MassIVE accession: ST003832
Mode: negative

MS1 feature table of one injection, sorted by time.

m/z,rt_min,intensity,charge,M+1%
688.216,9.73,1.4e5,-,-
283.265,9.73,1.4e5,-,-
330.116,9.73,8.9e4,-,-
229.036,9.73,7.7e4,-,-
438.070,9.73,7.5e4,-,-
481.085,9.73,7.4e4,-,-
340.061,9.73,7.2e4,-,-
366.041,9.73,7.0e4,-,-
317.033,9.73,6.9e4,-,-
193.036,9.76,4.3e5,-,-
717.194,9.76,4.1e5,-,-
168.028,9.76,2.9e5,-,-
372.039,9.76,1.3e5,-,-
265.020,9.76,1.0e5,-,-
280.036,9.76,1.0e5,-,-
243.063,9.76,9.2e4,-,-
324.066,9.76,7.9e4,-,-
402.049,9.76,7.0e4,-,-
233.155,9.76,6.5e4,-,-
329.113,9.78,5.3e5,-,-
349.042,9.78,3.1e5,-,-
242.080,9.78,2.5e5,-,-
320.052,9.78,1.8e5,-,-
174.013,9.78,1.5e5,-,-
332.063,9.78,1.2e5,-,-
130.088,9.78,1.0e5,-,-
206.031,9.78,9.9e4,-,-
137.035,9.78,9.7e4,-,-
226.049,9.78,8.5e4,-,-
362.027,9.78,8.1e4,-,-
370.060,9.78,7.4e4,-,-
228.065,9.78,7.4e4,-,-
551.069,9.78,7.2e4,-,-
366.069,9.78,7.1e4,-,-
440.074,9.78,5.6e4,-,-
258.062,9.78,5.4e4,-,-
88.988,9.81,2.0e5,-,-
261.073,9.81,1.8e5,-,-
179.056,9.81,1.5e5,-,-
87.045,9.81,1.2e5,-,-
135.945,9.81,1.1e5,-,-
454.102,9.81,9.7e4,1,10
237.125,9.81,9.3e4,-,-
225.065,9.81,9.2e4,-,-
437.075,9.81,6.0e4,-,-
406.094,9.81,5.7e4,-,-
287.041,9.81,5.0e4,-,-
343.092,9.81,4.8e4,-,-
389.085,9.81,4.6e4,-,-
318.052,9.83,2.6e5,-,-
568.131,9.83,1.6e5,-,-
118.999,9.83,1.4e5,-,-
265.020,9.83,9.7e4,-,-
334.127,9.83,8.6e4,-,-
353.037,9.83,6.1e4,-,-
289.038,9.83,4.8e4,-,-
244.986,9.83,4.2e4,-,-
567.031,9.83,4.0e4,-,-
130.051,9.86,5.6e5,-,-
566.115,9.86,9.1e4,-,-
230.987,9.86,8.2e4,-,-
246.064,9.86,6.1e4,-,-
449.076,9.86,4.8e4,-,-
533.139,9.86,4.6e4,-,-
303.017,9.86,4.5e4,-,-
367.072,9.88,3.9e4,-,-
369.058,9.88,4.5e5,-,-
300.050,9.88,2.0e5,1,6
88.041,9.88,1.9e5,-,-
302.053,9.88,1.4e5,-,-
491.129,9.88,9.2e4,-,-
317.016,9.88,8.6e4,-,-
345.028,9.88,7.9e4,-,-
127.052,9.88,6.2e4,-,-
388.034,9.88,5.9e4,-,-
372.056,9.88,5.5e4,-,-
313.038,9.88,5.2e4,-,-
569.135,9.88,4.5e4,-,-
287.041,9.88,4.5e4,-,-
406.081,9.88,3.8e4,-,-
363.983,9.88,3.7e4,-,-
175.006,9.90,1.4e5,-,-
330.045,9.90,1.3e5,-,-
348.075,9.90,9.8e4,-,-
551.122,9.90,5.9e4,-,-
373.027,9.90,5.9e4,-,-
263.041,9.90,5.1e4,-,-
330.981,9.90,3.9e4,-,-
425.086,9.90,3.7e4,-,-
438.024,9.90,3.6e4,-,-
361.023,9.93,4.9e5,-,-
165.020,9.93,3.1e5,-,-
98.025,9.93,2.8e5,-,-
278.999,9.93,2.5e5,-,-
151.040,9.93,1.4e5,-,-
96.009,9.93,1.2e5,-,-
261.062,9.93,1.2e5,-,-
308.063,9.93,1.1e5,-,-
205.036,9.93,1.1e5,-,-
185.112,9.93,9.9e4,-,-
115.077,9.93,9.4e4,-,-
139.004,9.93,9.0e4,-,-
527.107,9.93,8.9e4,-,-
126.020,9.93,8.9e4,-,-
81.046,9.93,8.4e4,-,-
462.079,9.93,7.4e4,-,-
476.083,9.93,7.3e4,-,-
363.057,9.93,5.9e4,-,-
364.041,9.93,5.7e4,-,-
558.066,9.93,5.4e4,-,-
379.059,9.93,4.2e4,-,-
345.045,9.93,4.1e4,-,-
350.883,9.93,4.0e4,-,-
320.063,9.93,4.0e4,-,-
241.218,9.93,3.9e4,-,-
378.047,9.93,3.9e4,-,-
246.063,9.93,3.9e4,-,-
175.089,9.95,4.7e5,-,-
142.051,9.95,1.6e5,-,-
129.056,9.95,1.1e5,-,-
212.021,9.95,1.1e5,-,-
364.070,9.95,9.9e4,-,-
318.084,9.95,5.8e4,-,-
371.043,9.95,5.7e4,-,-
239.141,9.95,4.2e4,-,-
331.032,9.95,4.2e4,-,-
410.059,9.95,4.0e4,-,-
367.244,9.95,3.8e4,-,-
444.974,9.95,3.6e4,-,-
367.034,9.97,4.5e4,-,-
530.105,9.98,1.1e5,-,-
279.053,9.98,9.4e4,-,-
706.142,9.98,7.9e4,-,-
158.083,9.98,7.9e4,-,-
380.065,9.98,6.9e4,-,-
134.047,9.98,6.9e4,-,-
307.048,9.98,6.3e4,-,-
112.040,9.98,6.3e4,-,-
273.026,9.98,4.7e4,-,-
363.074,9.98,4.7e4,-,-
355.025,9.98,4.2e4,-,-
435.079,10.00,3.5e5,1,34
461.075,10.00,2.5e5,-,-
369.021,10.00,1.4e5,-,-
138.020,10.00,1.3e5,-,-
175.001,10.00,1.2e5,-,-
360.027,10.00,1.2e5,-,-
397.070,10.00,9.8e4,-,-
307.081,10.00,7.5e4,-,-
409.100,10.00,7.3e4,-,-
343.021,10.00,6.8e4,-,-
143.035,10.00,6.5e4,-,-
381.084,10.00,6.3e4,-,-
390.999,10.00,5.9e4,-,-
453.089,10.00,4.6e4,-,-
280.983,10.00,4.5e4,-,-
130.088,10.03,1.0e5,-,-
175.051,10.03,9.5e4,-,-
143.072,10.03,8.7e4,-,-
175.007,10.03,7.6e4,-,-
154.015,10.03,7.3e4,-,-
748.138,10.03,7.1e4,-,-
374.087,10.03,6.4e4,-,-
467.086,10.03,3.7e4,-,-
550.118,10.05,2.5e5,-,-
234.026,10.05,7.6e4,-,-
494.084,10.05,4.1e4,-,-
177.041,10.05,1.5e5,-,-
84.009,10.05,1.4e5,-,-
143.108,10.05,1.2e5,-,-
495.081,10.05,1.1e5,-,-
157.051,10.05,9.1e4,-,-
460.078,10.05,8.7e4,-,-
145.051,10.05,7.7e4,-,-
122.025,10.05,7.4e4,-,-
135.045,10.05,6.3e4,-,-
94.030,10.05,6.3e4,-,-
487.098,10.05,4.8e4,-,-
180.990,10.05,4.6e4,-,-
230.987,10.05,4.4e4,-,-
228.997,10.05,4.1e4,-,-
528.110,10.05,3.9e4,-,-
321.028,10.05,3.7e4,-,-
410.059,10.05,3.6e4,-,-
477.070,10.07,6.6e4,1,33
116.983,10.08,3.0e5,-,-
389.034,10.08,1.7e5,-,-
249.062,10.08,1.2e5,-,-
327.034,10.08,1.0e5,-,-
377.043,10.08,1.0e5,-,-
785.125,10.08,8.2e4,-,-
171.103,10.08,7.1e4,-,-
385.016,10.08,6.5e4,-,-
127.040,10.08,5.6e4,-,-
200.025,10.08,5.5e4,-,-
287.041,10.08,4.3e4,-,-
505.065,10.08,3.6e4,-,-
385.089,10.10,5.0e4,-,-
378.058,10.10,1.0e5,-,-
134.047,10.10,7.9e4,-,-
